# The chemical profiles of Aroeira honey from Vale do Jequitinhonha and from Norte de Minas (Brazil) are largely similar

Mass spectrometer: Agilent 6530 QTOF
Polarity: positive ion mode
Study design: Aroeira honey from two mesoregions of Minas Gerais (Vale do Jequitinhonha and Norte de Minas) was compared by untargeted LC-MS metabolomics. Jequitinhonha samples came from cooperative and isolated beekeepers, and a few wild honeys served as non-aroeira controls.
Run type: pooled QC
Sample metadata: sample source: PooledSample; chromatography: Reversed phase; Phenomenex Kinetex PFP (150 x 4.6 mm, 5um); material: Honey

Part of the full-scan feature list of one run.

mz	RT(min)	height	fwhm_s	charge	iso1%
195.911	1.18	1.3e3	2	-	-
165.902	1.19	1.9e3	3	-	-
116.930	1.19	1.4e3	3	-	-
135.080	1.19	1.2e3	6	-	-
273.185	1.19	2.5e3	16	1	24
241.943	1.19	1.8e3	8	-	-
203.053	1.20	2.3e3	8	-	-
331.320	1.20	1.9e3	21	-	-
213.186	1.20	1.5e3	3	-	-
353.304	1.20	1.2e3	4	-	-
250.086	1.21	1.9e3	29	-	-
101.060	1.22	1.4e3	4	-	-
133.065	1.22	1.3e3	11	-	-
127.039	1.24	1.8e3	8	-	-
382.148	1.24	1.2e3	6	-	-
271.206	1.25	1.2e3	7	-	-
127.073	1.25	1.1e3	38	-	-
371.315	1.26	1.7e3	31	-	-
152.981	1.29	1.2e3	14	-	-
109.944	1.30	2.6e3	3	-	-
167.034	1.30	2.4e3	54	-	-
240.945	1.30	2.1e3	4	-	-
125.928	1.30	1.5e3	5	-	-
124.039	1.30	1.2e3	12	-	-
122.097	1.31	3.5e3	3	-	-
315.156	1.31	1.9e3	4	-	-
113.059	1.31	1.2e3	3	-	-
107.085	1.31	1.1e3	9	-	-
121.029	1.32	4.6e3	6	1	15
221.117	1.32	1.2e3	4	-	-
371.319	1.33	1.4e3	9	-	-
123.116	1.33	1.0e3	16	-	-
179.071	1.34	2.2e3	24	-	-
241.945	1.34	1.7e3	5	-	-
221.120	1.34	1.3e3	4	-	-
135.080	1.34	1.1e3	9	-	-
129.055	1.35	1.8e3	25	-	-
110.071	1.35	1.8e3	23	-	-
105.034	1.35	1.6e3	13	-	-
161.097	1.35	1.3e3	14	-	-
419.315	1.36	1.9e3	9	-	-
422.327	1.40	1.2e3	18	-	-
193.928	1.41	1.2e3	7	-	-
381.144	1.42	4.0e3	54	-	-
244.942	1.43	1.6e3	19	-	-
141.002	1.43	1.1e3	14	-	-
140.956	1.44	1.9e3	15	-	-
297.240	1.45	1.7e3	6	-	-
121.099	1.45	1.5e3	15	-	-
122.096	1.46	3.9e3	3	-	-
279.160	1.46	3.2e3	17	-	-
109.943	1.46	2.5e3	3	-	-
271.260	1.46	1.3e3	6	-	-
101.060	1.46	1.2e3	4	-	-
382.147	1.46	1.2e3	19	-	-
113.059	1.46	1.1e3	10	-	-
125.928	1.46	1.1e3	5	-	-
329.172	1.46	1.7e3	9	-	-
151.028	1.46	1.3e3	6	-	-
109.101	1.47	1.5e3	24	-	-
255.269	1.47	1.5e3	6	-	-
429.240	1.48	1.0e3	8	-	-
111.044	1.49	2.0e3	23	-	-
414.270	1.49	1.8e3	21	-	-
397.325	1.50	1.0e3	7	-	-
441.799	1.51	1.3e3	8	-	-
109.943	1.52	1.8e3	4	-	-
207.034	1.52	1.2e3	6	-	-
244.940	1.54	1.5e3	11	-	-
241.944	1.55	2.1e3	50	-	-
168.951	1.55	1.1e3	6	-	-
393.297	1.56	2.2e3	27	-	-
193.931	1.56	1.3e3	18	-	-
341.266	1.56	1.0e3	8	-	-
126.967	1.56	1.1e3	11	-	-
331.322	1.58	1.4e3	4	-	-
142.907	1.58	1.2e3	8	-	-
106.972	1.58	1.1e3	27	-	-
419.316	1.59	1.6e3	39	1	41
110.070	1.59	1.6e3	4	-	-
263.237	1.60	1.1e3	18	-	-
114.066	1.61	1.1e3	6	-	-
166.960	1.62	1.7e3	17	-	-
137.964	1.63	1.1e3	6	-	-
104.009	1.64	1.7e3	16	-	-
140.956	1.65	2.3e3	16	-	-
207.032	1.66	1.1e3	6	-	-
152.979	1.67	1.8e3	13	-	-
194.953	1.67	1.2e3	6	-	-
140.958	1.71	2.4e3	9	-	-
110.008	1.71	1.5e3	13	-	-
116.929	1.71	1.2e3	5	-	-
110.071	1.72	1.8e3	18	-	-
353.303	1.72	1.4e3	36	-	-
102.944	1.73	1.3e3	8	-	-
132.003	1.73	1.1e3	14	-	-
154.974	1.74	1.2e3	24	-	-
109.944	1.77	2.8e3	2	-	-
122.096	1.77	2.7e3	3	-	-
393.297	1.77	2.2e3	21	-	-
414.270	1.77	2.0e3	27	1	26
125.928	1.77	1.5e3	5	-	-
105.034	1.77	1.2e3	6	-	-
151.032	1.77	1.1e3	3	-	-
255.268	1.77	1.1e3	8	-	-
122.965	1.78	2.7e3	5	-	-
106.972	1.78	1.0e3	25	-	-
111.044	1.78	1.4e3	26	-	-
315.154	1.80	1.3e3	5	-	-
331.319	1.80	1.2e3	30	-	-
109.028	1.83	2.8e3	22	-	-
141.960	1.83	1.1e3	7	-	-
207.035	1.83	1.1e3	6	-	-
234.148	1.85	1.1e3	18	-	-
216.941	1.85	1.0e3	19	-	-
142.906	1.86	1.2e3	9	-	-
109.944	1.87	1.9e3	3	-	-
107.069	1.87	1.5e3	4	-	-
124.041	1.87	1.2e3	3	-	-
121.029	1.88	4.4e3	6	-	-
122.096	1.88	2.8e3	3	-	-
329.174	1.88	1.6e3	3	-	-
315.157	1.88	1.5e3	5	-	-
109.101	1.88	1.4e3	11	-	-
151.028	1.88	1.3e3	11	-	-
924.014	1.89	1.3e3	21	-	-
303.148	1.89	1.3e3	9	-	-
273.221	1.89	1.1e3	10	-	-
133.063	1.89	1.2e3	3	-	-
129.055	1.90	1.3e3	13	-	-
134.942	1.90	1.1e3	8	-	-
130.007	1.91	1.2e3	3	-	-
104.958	1.92	1.3e3	3	-	-
118.086	1.93	2.4e3	54	-	-
193.929	1.93	1.3e3	23	-	-
138.964	1.94	3.3e3	48	-	-
203.053	1.94	2.1e3	16	-	-
140.958	1.95	2.3e3	14	-	-
116.931	1.95	1.6e3	11	-	-
124.963	1.96	1.0e3	14	-	-
198.931	1.97	1.2e3	9	-	-
127.074	1.98	1.1e3	3	-	-
125.927	1.99	1.2e3	4	-	-
122.097	2.00	2.9e3	3	-	-
109.944	2.00	2.2e3	2	-	-
122.968	2.00	2.1e3	45	-	-
329.174	2.00	2.0e3	18	-	-
297.240	2.00	1.8e3	13	-	-
179.070	2.00	1.5e3	24	-	-
315.158	2.00	1.5e3	5	-	-
175.919	2.01	1.1e3	41	-	-
119.088	2.01	1.1e3	4	-	-
943.991	2.02	1.1e3	7	-	-
122.051	2.03	1.4e3	7	-	-
331.322	2.06	1.0e3	10	-	-
141.002	2.07	1.7e3	11	-	-
129.003	2.07	1.6e3	5	-	-
146.959	2.08	3.6e3	4	-	-
104.940	2.08	2.1e3	4	-	-
141.958	2.08	1.2e3	18	-	-
146.934	2.08	1.0e3	4	-	-
161.980	2.09	3.5e3	5	-	-
143.056	2.09	3.5e3	3	1	14
234.934	2.09	3.1e3	3	-	-
100.955	2.09	2.1e3	6	-	-
244.942	2.09	1.9e3	28	-	-
192.934	2.09	1.7e3	4	-	-
116.996	2.09	1.7e3	6	-	-
110.959	2.09	1.6e3	3	-	-
128.024	2.09	1.4e3	4	-	-
176.927	2.09	1.4e3	4	-	-
231.034	2.09	1.3e3	4	-	-
129.022	2.09	1.2e3	3	-	-
174.989	2.09	1.1e3	5	-	-
206.883	2.09	1.1e3	4	-	-
147.961	2.09	1.1e3	4	-	-
130.942	2.09	1.1e3	3	-	-
236.932	2.09	1.1e3	3	-	-
112.972	2.10	4.3e3	4	-	-
108.962	2.10	4.2e3	3	-	-
101.977	2.10	4.2e3	4	-	-
214.915	2.10	4.1e3	3	-	-
188.914	2.10	3.6e3	3	-	-
173.934	2.10	3.5e3	3	-	-
181.903	2.10	3.2e3	3	-	-
393.298	2.10	2.9e3	6	1	36
429.241	2.10	2.6e3	5	-	-
180.901	2.10	2.3e3	4	-	-
168.895	2.10	1.9e3	5	-	-
179.901	2.10	1.9e3	4	-	-
174.967	2.10	1.9e3	4	-	-
167.894	2.10	1.6e3	3	-	-
126.968	2.10	1.3e3	12	-	-
194.928	2.10	1.3e3	5	-	-
154.967	2.10	1.3e3	3	-	-
110.976	2.10	1.3e3	8	-	-
155.018	2.10	1.2e3	7	-	-
441.298	2.10	1.2e3	5	-	-
168.955	2.10	1.1e3	6	-	-
140.914	2.10	1.0e3	3	-	-
